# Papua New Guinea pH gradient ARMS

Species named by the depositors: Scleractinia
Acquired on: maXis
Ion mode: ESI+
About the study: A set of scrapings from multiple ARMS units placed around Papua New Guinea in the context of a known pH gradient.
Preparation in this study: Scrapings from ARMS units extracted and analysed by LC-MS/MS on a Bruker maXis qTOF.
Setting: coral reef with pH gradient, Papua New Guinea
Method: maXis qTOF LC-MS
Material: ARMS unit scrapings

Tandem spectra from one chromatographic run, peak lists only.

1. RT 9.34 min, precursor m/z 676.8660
336.9273 (999), 404.9131 (677), 226.9489 (619), 472.9008 (313), 158.9639 (285), 540.8954 (285), 405.9132 (255), 270.9785 (185), 401.9243 (185), 540.9336 (182), 430.8990 (164), 473.9132 (155), 200.9504 (152), 299.0482 (149), 335.1823 (149), 609.4236 (149), 566.8757 (146), 294.9360 (143), 430.9274 (140), 576.1818 (140), 673.4259 (137), 338.9420 (134)

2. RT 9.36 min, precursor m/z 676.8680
200.9506 (999), 336.9260 (621), 226.9518 (515), 265.9736 (340), 201.9495 (336), 407.2288 (220), 158.9630 (213), 268.9588 (206), 335.2112 (203), 414.2670 (196), 202.9707 (192), 608.4116 (189), 430.9296 (179), 559.4557 (179), 270.9742 (175), 502.8893 (175), 593.3812 (175), 338.9235 (168), 596.4685 (168), 387.9523 (165), 605.4649 (165), 352.2341 (158)

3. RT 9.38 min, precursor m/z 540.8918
200.9549 (999), 469.7932 (217), 226.9566 (186), 310.9235 (163), 335.1749 (160), 129.9862 (158), 62.0662 (152), 135.0005 (152), 197.0770 (152), 104.1065 (146), 158.9618 (146), 266.9834 (146), 186.8345 (138), 226.9852 (135), 286.8845 (132), 338.9200 (132), 310.3132 (127), 345.2066 (124), 189.0034 (113), 197.9805 (113), 311.9139 (113), 283.2589 (110)

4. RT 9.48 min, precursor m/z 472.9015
200.9534 (999), 268.9588 (122), 201.9597 (117), 277.1391 (112), 158.9667 (100), 270.9834 (96), 301.1371 (96), 134.9981 (95), 306.9182 (95), 283.1247 (90), 404.3582 (90), 427.3592 (86), 471.3523 (86), 243.9465 (84), 244.9765 (84), 336.9255 (84), 239.9600 (81), 249.9133 (81), 202.9541 (77), 318.9900 (77), 284.1168 (76), 438.7772 (76)

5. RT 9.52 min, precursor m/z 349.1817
349.1852 (999), 277.2493 (134), 290.1846 (134), 273.1555 (127), 319.1616 (119), 346.3583 (113), 263.1315 (76), 216.0361 (47)

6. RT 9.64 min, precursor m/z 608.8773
200.9523 (999), 226.9534 (517), 158.9654 (247), 336.9234 (227), 295.1411 (131), 280.1292 (125), 414.8346 (125), 404.9139 (115), 249.1088 (113), 433.2839 (111), 484.4164 (109), 212.9142 (105), 318.1734 (105), 456.1206 (105), 236.1337 (102), 304.2675 (100), 311.9281 (100), 336.8386 (98), 321.8653 (96), 200.1088 (90), 228.9685 (90), 248.1235 (90)

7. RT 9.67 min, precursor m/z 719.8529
226.9516 (999), 158.9670 (649), 294.9383 (309), 556.8706 (212), 155.0142 (190), 310.9165 (184), 378.9152 (181), 599.1652 (181), 383.1581 (175), 448.1152 (175), 472.9264 (175), 255.9337 (169), 608.8790 (162), 336.9411 (159), 515.7668 (159), 582.8864 (156), 379.9065 (153), 396.8823 (150), 256.9662 (147), 469.9275 (144), 430.9126 (140), 464.8720 (140)

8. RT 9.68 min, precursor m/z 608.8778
200.9533 (999), 336.9288 (305), 226.9504 (281), 265.9614 (185), 559.5585 (140), 413.2585 (123), 184.0779 (121), 268.0310 (118), 271.9289 (118), 65.9637 (116), 338.9267 (108), 480.2719 (108), 202.9990 (107), 242.9278 (107), 408.8846 (105), 606.9096 (103), 218.9202 (95), 270.9917 (95), 263.1144 (92), 158.9628 (88), 378.9071 (88), 268.9456 (84)

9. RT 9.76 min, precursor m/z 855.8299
226.9520 (999), 466.5286 (367), 582.8827 (259), 853.7223 (253), 514.8849 (238), 430.9089 (235), 499.2852 (203), 467.5373 (182), 310.9444 (176), 297.1478 (173), 440.3545 (173), 359.2043 (165), 362.9233 (165), 379.9211 (159), 432.9190 (159), 107.9653 (156), 158.9636 (153), 265.9616 (153), 436.3419 (147), 441.2988 (147), 734.8280 (147), 167.0020 (144)

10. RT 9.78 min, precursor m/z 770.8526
226.9530 (999), 362.9258 (554), 430.9149 (349), 498.9052 (139), 294.9431 (114), 158.9645 (109), 363.9369 (104), 465.1987 (66), 135.0078 (65), 184.0813 (64), 372.1749 (63), 431.9186 (63), 443.9295 (63), 566.8873 (57), 626.8662 (57), 270.9758 (56), 432.9120 (55), 702.4060 (55), 767.4399 (55), 423.9075 (53), 200.9547 (52), 232.9067 (52)

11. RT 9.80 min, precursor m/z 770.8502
226.9520 (999), 362.9286 (704), 430.9132 (657), 294.9402 (308), 158.9644 (171), 498.9016 (160), 566.8853 (130), 363.9366 (127), 364.9275 (95), 237.1134 (90), 507.3761 (86), 461.2487 (83), 589.4471 (76), 227.9530 (75), 429.8690 (73), 431.9224 (73), 472.1949 (73), 549.1296 (73), 558.8430 (70), 429.0730 (69), 200.9572 (68), 708.4782 (68)

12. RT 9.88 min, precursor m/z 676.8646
200.9511 (999), 336.9262 (455), 226.9536 (408), 201.9595 (216), 430.9127 (174), 265.9626 (154), 362.9215 (152), 404.9160 (135), 336.8378 (127), 446.9259 (127), 402.9903 (119), 266.9666 (111), 625.8276 (107), 338.9413 (105), 325.1865 (103), 611.4826 (103), 184.8834 (101), 643.4398 (101), 159.9637 (99), 268.9376 (99), 301.2093 (97), 468.5294 (95)

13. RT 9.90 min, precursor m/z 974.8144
430.9129 (999), 566.8846 (799), 226.9536 (702), 498.8959 (571), 634.8710 (340), 431.9201 (315), 702.8748 (275), 362.9296 (272), 294.9355 (262), 898.7756 (212), 770.8583 (197), 158.9608 (187), 174.9434 (181), 615.5892 (181), 242.9263 (175), 409.1705 (169), 855.9932 (169), 702.7991 (165), 903.6448 (162), 771.8707 (159), 701.5282 (153), 363.9268 (147)

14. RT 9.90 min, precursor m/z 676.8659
336.9264 (999), 472.9039 (427), 404.9082 (388), 226.9511 (330), 200.9538 (327), 158.9650 (293), 265.9603 (235), 469.9307 (221), 268.9330 (171), 262.1440 (158), 388.8423 (150), 405.0787 (145), 498.9014 (142), 262.1211 (140), 500.2681 (140), 540.9060 (140), 430.9139 (134), 285.1374 (132), 451.9307 (129), 539.9103 (127), 665.9622 (119), 268.8268 (116)

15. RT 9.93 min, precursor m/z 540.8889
200.9517 (999), 158.9655 (231), 134.9992 (170), 265.9553 (123), 270.9783 (119), 243.9334 (117), 269.1623 (113), 378.9141 (113), 227.9509 (108), 129.9925 (106), 201.9591 (106), 132.9820 (104), 336.9286 (104), 242.9400 (100), 407.2114 (100), 197.9798 (98), 498.2659 (98), 226.9551 (96), 202.9871 (94), 405.8512 (92), 453.3650 (90), 375.1425 (88)

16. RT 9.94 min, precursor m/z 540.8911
200.9526 (999), 226.9485 (374), 270.9777 (245), 158.9669 (193), 336.9361 (183), 123.0779 (136), 204.0661 (136), 174.9405 (134), 223.0915 (129), 370.8073 (129), 539.3315 (129), 201.9564 (127), 452.3150 (115), 268.9601 (113), 265.9663 (110), 181.1034 (106), 244.9822 (106), 493.2678 (106), 243.9367 (103), 308.1949 (103), 239.9742 (101), 482.5462 (101)

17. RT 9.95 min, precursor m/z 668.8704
226.9506 (999), 430.9120 (290), 158.9650 (246), 362.9221 (230), 294.9410 (194), 566.8816 (194), 263.1528 (180), 516.8997 (162), 431.9165 (160), 329.2252 (152), 404.3173 (152), 118.9859 (149), 666.7266 (149), 466.1711 (146), 352.9021 (141), 216.9280 (139), 448.9352 (139), 467.0739 (139), 227.9540 (131), 499.8934 (131), 307.2000 (125), 462.8513 (123)

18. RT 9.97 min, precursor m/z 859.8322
226.9509 (999), 362.9233 (435), 430.9114 (293), 583.8809 (271), 516.8975 (258), 702.8722 (245), 744.8428 (229), 566.8694 (219), 277.9278 (206), 378.9030 (187), 790.5483 (168), 584.8785 (164), 556.8640 (161), 650.8615 (158), 498.9038 (155), 519.5731 (155), 644.8386 (155), 789.4744 (155), 158.9659 (151), 302.7031 (151), 589.1555 (151), 608.8719 (151)

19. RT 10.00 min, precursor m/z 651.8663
226.9534 (999), 158.9649 (262), 336.9304 (242), 242.9315 (212), 243.9406 (194), 362.9302 (192), 649.4149 (188), 378.9169 (158), 174.9530 (147), 587.5620 (138), 299.1849 (131), 343.1896 (127), 197.9855 (124), 404.7976 (124), 250.8796 (120), 235.1248 (118), 633.2620 (115), 216.9163 (113), 294.9487 (113), 315.2044 (113), 219.1172 (111), 270.9776 (108)

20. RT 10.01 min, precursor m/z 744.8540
226.9511 (999), 472.8972 (740), 336.9294 (545), 540.8952 (385), 378.9031 (303), 608.8857 (266), 474.9364 (249), 469.9272 (235), 542.8892 (232), 362.9266 (218), 570.8569 (211), 405.9181 (198), 430.8986 (198), 514.8933 (198), 242.9279 (191), 451.3045 (191), 406.9567 (184), 541.9012 (184), 566.8835 (181), 435.3036 (177), 718.8704 (174), 401.9388 (170)

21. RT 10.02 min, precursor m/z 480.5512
480.5484 (999), 478.7813 (132), 256.2991 (117), 331.9395 (113), 123.0449 (112), 120.9829 (110), 228.2639 (110), 478.3372 (100), 104.1043 (89), 284.9222 (89), 323.0582 (88), 123.0758 (84), 209.0776 (72), 301.1506 (70), 251.1195 (69), 263.1208 (58), 388.8421 (57), 270.3232 (55), 441.2983 (55), 110.0597 (52), 350.9686 (52), 120.1307 (50)

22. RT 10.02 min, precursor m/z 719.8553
226.9499 (999), 362.9343 (478), 243.9391 (377), 378.9179 (364), 336.9238 (324), 430.9146 (321), 311.9274 (295), 404.9102 (256), 514.8993 (252), 717.5923 (229), 608.8771 (216), 447.9190 (206), 200.9628 (203), 594.8211 (203), 369.8886 (200), 679.4286 (200), 184.0778 (197), 448.9359 (197), 685.9493 (183), 329.2509 (180), 158.9675 (174), 265.9543 (174)

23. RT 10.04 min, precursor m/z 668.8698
226.9494 (999), 430.9150 (506), 362.9261 (423), 294.9415 (260), 634.8730 (230), 277.1922 (180), 570.8862 (155), 197.9776 (153), 533.1758 (150), 158.9614 (148), 270.9783 (145), 566.8672 (145), 242.9188 (143), 447.8786 (140), 601.2169 (140), 462.9060 (130), 568.3499 (120), 420.8714 (115), 466.5290 (115), 443.7941 (113), 503.0143 (113), 336.9333 (110)

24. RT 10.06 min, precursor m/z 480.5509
480.5475 (999), 243.2851 (102), 301.1466 (91), 226.9553 (75), 441.2448 (65), 345.2474 (64), 376.3167 (64), 123.0364 (62), 307.1661 (62), 351.1856 (58), 184.0728 (56), 152.1457 (53), 190.9207 (52), 477.3376 (52), 448.7722 (50), 172.1176 (45), 221.1110 (41), 235.1317 (40), 432.2033 (39), 425.2557 (37), 461.3083 (37), 435.7979 (31)

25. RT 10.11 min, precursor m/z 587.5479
587.5500 (999), 336.9326 (227), 158.9629 (222), 200.9529 (149), 226.9499 (144), 230.0392 (118), 457.3042 (114), 409.1437 (100), 362.9226 (92), 584.3566 (92), 201.9489 (90), 434.3043 (85), 453.1557 (85), 360.1526 (83), 479.8507 (81), 541.4670 (81), 264.9489 (78), 222.9054 (76), 521.3461 (74), 549.3309 (73), 554.8770 (71), 244.9861 (69)

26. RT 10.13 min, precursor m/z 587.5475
587.5502 (999), 226.9556 (454), 200.9523 (299), 363.9272 (230), 336.9230 (185), 518.4453 (135), 107.9736 (126), 251.1199 (106), 266.1418 (104), 386.1905 (104), 585.5016 (104), 335.2150 (102), 451.2529 (102), 158.9036 (100), 423.2265 (100), 391.2560 (97), 549.7729 (97), 307.0928 (95), 266.9573 (91), 407.8476 (91), 366.9059 (89), 260.9499 (85)

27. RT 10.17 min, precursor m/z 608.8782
200.9525 (999), 226.9527 (353), 268.9341 (161), 336.9281 (161), 158.9648 (121), 447.9124 (118), 516.8016 (98), 235.1285 (91), 216.9198 (89), 252.8733 (75), 404.9109 (73), 249.1527 (71), 184.0727 (69), 245.9432 (68), 361.1571 (68), 135.0051 (67), 379.9194 (67), 310.9162 (64), 446.8937 (61), 378.9154 (60), 606.4389 (60), 364.9377 (58)

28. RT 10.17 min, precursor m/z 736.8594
226.9527 (999), 362.9234 (426), 498.8943 (367), 430.9174 (227), 734.5801 (215), 381.0995 (203), 378.9193 (185), 294.9461 (182), 465.2233 (170), 449.8942 (167), 158.9625 (164), 422.8826 (164), 432.9150 (164), 227.9559 (158), 420.8838 (158), 431.9219 (158), 676.8902 (158), 702.7998 (158), 674.4175 (155), 446.8853 (152), 567.8724 (149), 733.5394 (146)

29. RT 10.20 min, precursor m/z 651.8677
226.9523 (999), 158.9635 (305), 242.9250 (243), 200.9536 (238), 362.9238 (228), 294.9390 (184), 245.9461 (181), 243.9403 (173), 352.8916 (153), 328.1506 (148), 480.5426 (137), 228.9531 (135), 300.1604 (129), 227.9605 (127), 107.9694 (124), 265.9702 (124), 347.2244 (119), 166.0388 (114), 242.9559 (111), 311.9276 (111), 310.9162 (106), 174.9514 (104)

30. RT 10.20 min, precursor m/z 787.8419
226.9507 (999), 362.9319 (586), 430.9109 (337), 311.9168 (333), 294.9348 (312), 431.9084 (239), 447.1079 (229), 380.9166 (219), 636.8340 (212), 522.3901 (208), 129.9838 (198), 176.0613 (191), 242.9298 (191), 186.0788 (177), 315.9015 (177), 446.9058 (177), 243.9371 (170), 714.8107 (170), 146.9738 (166), 378.9146 (166), 498.9028 (166), 743.4304 (166)

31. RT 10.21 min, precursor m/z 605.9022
200.9509 (999), 226.9521 (521), 265.9585 (455), 158.9665 (449), 198.9559 (226), 336.9315 (203), 197.9718 (200), 470.3424 (187), 467.2124 (180), 135.0004 (177), 332.9485 (164), 128.9534 (160), 285.2382 (160), 604.4012 (160), 362.9517 (157), 435.8762 (154), 603.4203 (154), 161.1819 (151), 243.9402 (144), 447.2636 (141), 420.8181 (138), 129.9860 (134)

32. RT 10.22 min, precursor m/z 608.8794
200.9529 (999), 226.9510 (418), 336.9242 (221), 129.9875 (167), 265.9659 (166), 548.3405 (113), 268.8560 (93), 378.9279 (93), 49.9760 (92), 430.9109 (90), 158.9637 (89), 262.9143 (87), 201.9539 (85), 268.9670 (85), 128.1388 (84), 298.9238 (82), 605.4250 (82), 606.4097 (82), 227.9454 (80), 270.9792 (80), 193.0824 (79), 294.9381 (79)

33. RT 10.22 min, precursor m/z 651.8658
226.9534 (999), 242.9219 (331), 174.9408 (290), 265.9629 (258), 158.9679 (229), 310.9196 (223), 135.9779 (164), 167.0661 (164), 200.9524 (164), 244.9402 (158), 417.8836 (152), 559.2950 (149), 373.1070 (146), 394.8855 (146), 294.9416 (138), 405.2949 (138), 243.9411 (132), 312.0084 (132), 379.9133 (132), 586.4684 (132), 333.9441 (129), 336.9315 (129)

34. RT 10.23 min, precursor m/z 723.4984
723.5031 (999), 226.9530 (701), 158.9622 (394), 227.9510 (242), 270.9706 (185), 226.8110 (182), 362.9232 (170), 363.9179 (170), 470.2801 (170), 249.1712 (164), 301.2163 (164), 447.9118 (164), 380.0353 (161), 495.2950 (161), 608.8684 (161), 294.9382 (158), 362.9554 (155), 430.9183 (155), 628.8535 (155), 200.9483 (152), 328.2190 (152), 404.9289 (149)

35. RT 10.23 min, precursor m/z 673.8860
226.9542 (999), 200.9534 (895), 265.9639 (696), 336.9255 (464), 404.9090 (390), 268.9377 (225), 605.4398 (222), 218.9202 (219), 335.9947 (212), 641.3417 (209), 446.8929 (192), 337.1375 (185), 158.9693 (182), 352.9064 (182), 227.9544 (178), 437.8810 (178), 267.9659 (175), 294.9302 (175), 268.9688 (165), 129.9837 (161), 467.2142 (158), 242.9279 (151)

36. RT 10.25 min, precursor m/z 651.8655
226.9524 (999), 243.9446 (257), 242.9353 (238), 362.9315 (222), 158.9644 (201), 297.2508 (150), 404.9229 (148), 200.9481 (135), 245.9463 (135), 375.9460 (133), 129.9907 (131), 515.3910 (131), 193.0854 (129), 378.8960 (126), 449.3372 (122), 175.9532 (118), 301.2132 (116), 531.3347 (113), 241.1942 (111), 244.9174 (111), 341.2063 (111), 311.9283 (109)

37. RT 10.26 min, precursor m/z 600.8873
226.9517 (999), 362.9306 (239), 158.9663 (216), 474.8579 (160), 243.9373 (143), 330.9907 (141), 566.8517 (138), 306.1762 (136), 532.3858 (136), 464.8971 (134), 397.0443 (131), 566.9044 (129), 570.8504 (127), 256.8861 (124), 430.9165 (124), 465.2018 (124), 546.3345 (124), 294.9403 (117), 336.9224 (115), 305.1602 (110), 394.8900 (108), 445.2712 (106)

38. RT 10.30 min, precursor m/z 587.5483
587.5447 (999), 226.9527 (485), 404.9106 (299), 158.9690 (187), 262.1088 (184), 519.2573 (181), 283.2391 (166), 341.0486 (164), 502.8677 (161), 401.9573 (158), 452.2799 (155), 385.1739 (152), 379.9199 (149), 449.3208 (141), 427.3805 (138), 341.1038 (135), 472.9112 (132), 310.9133 (126), 311.9283 (126), 425.9335 (126), 270.9787 (123), 584.8756 (123)

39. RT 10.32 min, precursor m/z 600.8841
226.9521 (999), 362.9320 (446), 430.9105 (254), 158.9624 (233), 227.9521 (228), 294.9330 (221), 465.2775 (150), 544.8945 (133), 328.9041 (128), 598.9025 (128), 599.3574 (128), 498.9004 (126), 566.3032 (123), 563.3849 (116), 228.9589 (114), 566.8870 (114), 299.0107 (112), 338.9608 (109), 394.8929 (109), 197.9752 (104), 270.9822 (104), 488.9215 (104)

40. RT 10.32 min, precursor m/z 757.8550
226.9524 (999), 362.9283 (587), 158.9631 (418), 608.8820 (226), 430.9099 (224), 216.9248 (221), 200.9511 (203), 404.9108 (200), 311.9391 (197), 483.1388 (197), 227.9491 (183), 420.8746 (183), 636.8358 (183), 486.1400 (180), 474.9469 (177), 265.9701 (174), 470.9205 (168), 353.9044 (165), 485.9118 (165), 539.1537 (165), 405.9696 (160), 218.9239 (157)

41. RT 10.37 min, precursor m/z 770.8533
226.9523 (999), 362.9280 (599), 430.9163 (376), 158.9627 (103), 294.9441 (99), 498.9009 (88), 424.0133 (51), 464.8760 (48), 270.9753 (47), 365.1928 (47), 566.8990 (47), 200.9478 (45), 363.9231 (45), 437.1909 (45), 185.0706 (44), 262.1377 (42), 767.4856 (42), 184.0783 (41), 507.8769 (41), 381.3097 (40), 297.0006 (38), 655.0130 (38)

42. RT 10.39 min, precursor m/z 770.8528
362.9268 (999), 226.9521 (967), 430.9163 (495), 294.9357 (172), 158.9644 (171), 227.9576 (107), 432.9232 (107), 498.8998 (93), 447.9038 (86), 352.9030 (85), 431.9196 (80), 363.9422 (76), 364.9339 (70), 495.5630 (70), 295.9464 (69), 413.2671 (68), 228.9533 (66), 242.9436 (66), 440.8809 (65), 494.5649 (65), 296.9385 (62), 375.1861 (60)

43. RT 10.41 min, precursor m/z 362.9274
158.9629 (999), 226.9510 (554), 232.0617 (283), 230.0681 (241), 163.1177 (226), 90.9771 (222), 217.0434 (207), 176.9864 (200), 191.0658 (192), 240.0604 (155), 344.2333 (143), 347.1679 (124), 226.9904 (113), 227.9509 (102), 161.0805 (90)

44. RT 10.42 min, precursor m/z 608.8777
200.9530 (999), 336.9264 (570), 226.9524 (326), 270.9883 (263), 430.9177 (225), 265.9607 (209), 311.9326 (204), 338.9424 (166), 544.3350 (159), 268.9445 (155), 276.9528 (135), 227.9583 (128), 255.0227 (126), 437.1891 (123), 336.9833 (121), 514.8879 (121), 243.9523 (117), 408.9804 (117), 135.0023 (115), 566.8707 (115), 294.9246 (110), 362.9388 (110)

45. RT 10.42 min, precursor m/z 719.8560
226.9492 (999), 158.9614 (303), 243.9428 (192), 447.9022 (186), 401.9355 (183), 419.3608 (183), 362.9205 (177), 650.3936 (177), 504.2766 (171), 310.9175 (165), 379.9234 (165), 200.9507 (159), 135.0093 (156), 266.9662 (150), 107.9629 (147), 329.2431 (147), 446.9721 (147), 526.8376 (147), 536.2205 (147), 216.9178 (144), 173.0739 (141), 227.9539 (141)

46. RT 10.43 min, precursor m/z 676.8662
404.9148 (999), 336.9242 (939), 226.9506 (578), 200.9507 (439), 265.9634 (433), 430.9243 (430), 472.9008 (390), 362.9313 (288), 158.9631 (281), 566.8836 (203), 406.9361 (197), 181.0821 (179), 473.8990 (160), 227.9572 (154), 302.1044 (151), 417.2122 (151), 243.0890 (148), 333.9530 (148), 488.8667 (148), 365.9299 (145), 608.4938 (145), 651.8824 (145)

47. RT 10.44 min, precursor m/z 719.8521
226.9526 (999), 242.9333 (230), 378.9125 (182), 362.9337 (172), 228.9529 (165), 158.9625 (156), 465.2165 (152), 184.0804 (132), 243.9377 (126), 200.9555 (124), 387.2815 (124), 447.8987 (122), 451.2408 (119), 373.3104 (117), 442.2894 (115), 310.9304 (113), 449.8679 (111), 380.9589 (104), 518.2719 (104), 655.2352 (104), 381.3124 (102), 448.9144 (102)

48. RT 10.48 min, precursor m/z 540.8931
200.9508 (999), 197.9775 (408), 129.9898 (239), 135.0014 (231), 243.9620 (176), 176.0719 (155), 209.1209 (155), 158.9652 (147), 268.3017 (147), 160.9673 (145), 250.8769 (145), 337.9165 (145), 200.8666 (142), 202.9514 (137), 282.3115 (137), 362.9176 (137), 310.0045 (134), 226.9537 (131), 263.1274 (129), 270.9822 (129), 365.1960 (116), 256.2675 (113)

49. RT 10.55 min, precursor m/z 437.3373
437.3360 (999), 196.1728 (151), 172.0456 (139), 420.3002 (132), 244.7244 (120), 300.1435 (104), 301.2133 (97), 213.8705 (94), 377.2708 (92), 395.2975 (90), 395.0205 (85), 389.1803 (68), 252.8891 (66)

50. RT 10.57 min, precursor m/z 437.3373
437.3351 (999), 149.0243 (164), 295.1951 (149), 116.9908 (142), 295.1199 (134), 98.9154 (129), 135.0974 (117), 325.1362 (114), 347.2501 (109), 346.2499 (107), 258.9536 (104), 185.8886 (94), 236.9841 (94), 287.2043 (94), 421.3077 (94), 150.1269 (89), 435.1740 (80), 432.7197 (77), 435.2653 (67), 172.0546 (65), 418.3432 (62)

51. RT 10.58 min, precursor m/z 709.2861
437.3361 (999), 226.9491 (554), 438.3332 (454), 158.9653 (325), 439.3523 (194), 200.9538 (188), 505.3252 (185), 181.0821 (168), 437.9017 (155), 352.8907 (142), 437.1773 (135), 430.9262 (129), 373.9376 (126), 705.4550 (120), 278.1403 (118), 268.0570 (116), 336.9109 (116), 463.3492 (116), 378.9310 (109), 368.9247 (107), 707.5021 (102), 228.9620 (100)

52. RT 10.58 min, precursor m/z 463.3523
463.3481 (999), 158.9613 (169), 205.1196 (130), 365.2375 (110), 461.2859 (92), 393.2984 (89), 461.3287 (79), 249.1523 (75), 173.0506 (72), 277.1885 (72), 434.1740 (72), 198.9923 (68), 393.2221 (68), 458.9338 (68), 226.9518 (67), 353.2690 (67), 303.1431 (63), 357.1398 (58), 172.0441 (56), 458.6781 (56), 90.9722 (51), 349.1961 (50)

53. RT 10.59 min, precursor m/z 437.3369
437.3371 (999), 172.0509 (248), 184.8835 (159), 434.3858 (133), 408.0723 (131), 158.9611 (121), 175.0409 (108), 315.1626 (106), 398.1908 (104), 301.2130 (102), 173.0481 (89), 408.3256 (87), 116.9930 (85), 233.0365 (83), 433.0430 (80), 325.1652 (66), 96.9245 (59), 226.9430 (57), 125.0154 (34)

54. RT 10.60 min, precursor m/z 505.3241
437.3380 (999), 438.3396 (188), 107.9673 (150), 158.9787 (143), 158.9611 (139), 304.9618 (133), 175.0330 (130), 207.0997 (130), 375.1935 (128), 123.0406 (126), 391.3178 (126), 435.2988 (120), 372.1620 (118), 399.2240 (118), 216.9167 (116), 232.9514 (116), 200.9536 (113), 252.8730 (107), 235.1375 (103), 352.1812 (98), 135.0535 (94), 226.9460 (94)

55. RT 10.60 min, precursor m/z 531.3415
463.3526 (999), 226.9552 (860), 158.9650 (391), 123.1179 (181), 464.3562 (176), 393.3053 (163), 123.0384 (157), 335.2073 (155), 267.9595 (152), 156.1384 (147), 195.0036 (142), 197.9718 (139), 200.9624 (136), 134.9980 (134), 268.2984 (131), 387.2545 (131), 492.5175 (129), 465.3630 (115), 445.2581 (105), 529.3820 (102), 460.3336 (100), 190.9260 (92)

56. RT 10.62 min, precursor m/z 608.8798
200.9531 (999), 226.9484 (388), 336.9265 (264), 243.9478 (201), 129.9852 (180), 265.9635 (180), 106.9523 (139), 197.9759 (136), 466.8687 (115), 267.0581 (113), 268.9380 (109), 270.9855 (101), 311.0042 (101), 158.9667 (97), 294.9324 (92), 327.3294 (88), 464.3651 (88), 405.9126 (86), 518.3088 (86), 362.9293 (82), 335.9514 (80), 441.7422 (78)

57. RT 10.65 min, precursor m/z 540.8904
200.9524 (999), 197.9746 (378), 226.9516 (355), 158.9651 (269), 132.9940 (180), 320.0148 (168), 270.9752 (157), 173.0771 (154), 362.9256 (154), 130.9865 (151), 227.9540 (151), 425.2885 (151), 135.0028 (145), 410.1862 (145), 301.1442 (142), 336.9152 (142), 479.2526 (142), 510.7930 (142), 243.9343 (139), 539.3701 (127), 267.0940 (124), 109.0246 (121)

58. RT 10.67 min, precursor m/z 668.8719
226.9511 (999), 362.9304 (435), 430.9152 (423), 498.9079 (195), 566.8968 (193), 598.5140 (150), 666.4689 (147), 294.9492 (143), 326.9168 (140), 431.9441 (140), 600.8729 (133), 634.8688 (133), 634.9492 (128), 463.3511 (124), 395.8768 (119), 396.9824 (114), 464.9032 (107), 517.3195 (105), 603.3732 (105), 634.8861 (105), 437.3337 (102), 635.8782 (95)

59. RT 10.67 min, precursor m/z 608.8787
200.9527 (999), 226.9532 (285), 158.9661 (251), 242.9275 (190), 150.1302 (158), 205.0865 (136), 265.9641 (134), 268.9651 (132), 336.9248 (132), 130.1728 (111), 202.9488 (111), 495.5589 (109), 378.9401 (107), 268.8444 (104), 383.8645 (104), 521.5968 (100), 129.9889 (98), 208.9464 (98), 90.9765 (96), 107.9678 (87), 298.9460 (85), 606.3966 (83)

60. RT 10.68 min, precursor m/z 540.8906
200.9538 (999), 226.9543 (619), 158.9644 (541), 265.9599 (303), 228.9652 (256), 283.3269 (225), 135.0010 (219), 269.8634 (212), 197.9767 (195), 226.8789 (178), 307.1916 (178), 502.5031 (175), 266.9187 (172), 503.5699 (172), 264.9040 (168), 242.9291 (165), 362.9155 (165), 482.4008 (165), 85.9934 (158), 502.5344 (158), 294.9438 (151), 441.3216 (148)

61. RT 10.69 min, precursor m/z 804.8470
226.9544 (999), 430.9182 (560), 362.9244 (461), 227.9573 (322), 294.9394 (219), 802.5717 (219), 634.8756 (196), 440.8777 (174), 323.2061 (159), 474.9456 (159), 150.9822 (142), 635.9523 (142), 669.1575 (142), 498.8985 (140), 158.9614 (134), 529.8780 (134), 692.8179 (131), 735.5043 (131), 420.8928 (128), 228.9568 (125), 270.9888 (125), 494.5705 (125)

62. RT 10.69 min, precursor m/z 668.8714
226.9529 (999), 430.9169 (649), 362.9293 (533), 294.9339 (381), 498.9002 (300), 469.9278 (268), 634.8855 (265), 106.9567 (204), 431.9235 (186), 394.8828 (184), 158.9670 (181), 634.8505 (178), 90.9763 (169), 200.9574 (169), 220.9338 (166), 569.8704 (166), 605.5005 (160), 379.9240 (157), 337.0619 (151), 242.9225 (149), 353.1843 (149), 536.2465 (146)

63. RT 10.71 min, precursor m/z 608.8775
200.9531 (999), 226.9527 (456), 336.9342 (267), 265.9625 (193), 158.9649 (184), 270.9797 (159), 396.2552 (112), 291.1472 (110), 172.1122 (108), 106.9482 (106), 129.9930 (101), 434.8755 (99), 266.9571 (97), 430.8963 (94), 573.3374 (94), 465.1457 (85), 239.9547 (83), 371.1723 (83), 419.3334 (83), 202.9904 (81), 453.1585 (81), 174.9356 (79)
